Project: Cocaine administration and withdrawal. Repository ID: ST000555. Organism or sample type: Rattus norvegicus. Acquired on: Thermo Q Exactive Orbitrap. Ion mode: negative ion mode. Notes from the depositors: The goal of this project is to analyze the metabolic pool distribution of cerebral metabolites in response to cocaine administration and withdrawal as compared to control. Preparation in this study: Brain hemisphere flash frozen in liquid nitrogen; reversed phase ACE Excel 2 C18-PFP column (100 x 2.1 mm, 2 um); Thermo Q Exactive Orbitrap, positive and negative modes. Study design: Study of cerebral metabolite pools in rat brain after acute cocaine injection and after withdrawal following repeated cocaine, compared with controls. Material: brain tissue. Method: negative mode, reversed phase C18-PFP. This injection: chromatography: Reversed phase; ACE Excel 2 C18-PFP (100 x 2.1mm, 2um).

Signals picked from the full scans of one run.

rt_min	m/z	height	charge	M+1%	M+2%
4.85	345.5	2.8e4	1	26	-
4.85	342.4	1.1e4	-	-	-
4.85	172.1	6.4e3	-	-	-
4.85	341.3	6.1e3	-	-	-
4.86	999.8	3.1e4	-	-	-
4.86	857.1	1.8e4	-	-	-
4.86	452.3	6.6e3	-	-	-
4.86	335.3	3.3e4	1	28	-
4.86	243.2	1.7e4	1	16	-
4.86	441.3	1.2e4	-	-	-
4.86	918.1	7.6e3	-	-	-
4.86	799.1	7.3e3	-	-	-
4.86	453.3	6.5e3	-	-	-
4.86	524.9	6.3e3	-	-	-
4.86	563.3	6.2e3	-	-	-
4.86	630.5	6.0e3	-	-	-
4.87	337.3	1.5e4	-	-	-
4.87	693.5	1.5e4	1	55	28
4.87	418.8	1.5e4	-	-	-
4.87	392.3	8.1e3	-	-	-
4.87	338.3	6.6e3	-	-	-
4.88	914.9	1.1e4	-	-	-
4.88	239.2	8.2e3	-	-	-
4.88	463.3	5.7e3	1	37	-
4.89	287.2	2.6e4	1	20	-
4.89	455.4	2.5e4	1	22	-
4.89	477.3	8.8e3	1	47	-
4.89	383.3	7.1e3	-	-	-
4.89	298.2	2.5e4	1	31	-
4.89	481.0	1.6e4	1	24	-
4.89	503.0	1.0e4	-	-	-
4.89	394.3	8.0e3	-	-	-
4.89	958.6	6.4e3	-	-	-
4.89	971.5	5.8e3	-	-	-
4.90	229.1	2.1e4	-	-	-
4.90	877.1	9.6e3	-	-	-
4.90	491.3	9.2e3	-	-	-
4.90	395.2	8.2e3	-	-	-
4.90	303.1	6.6e3	-	-	-
4.90	445.4	5.7e3	-	-	-
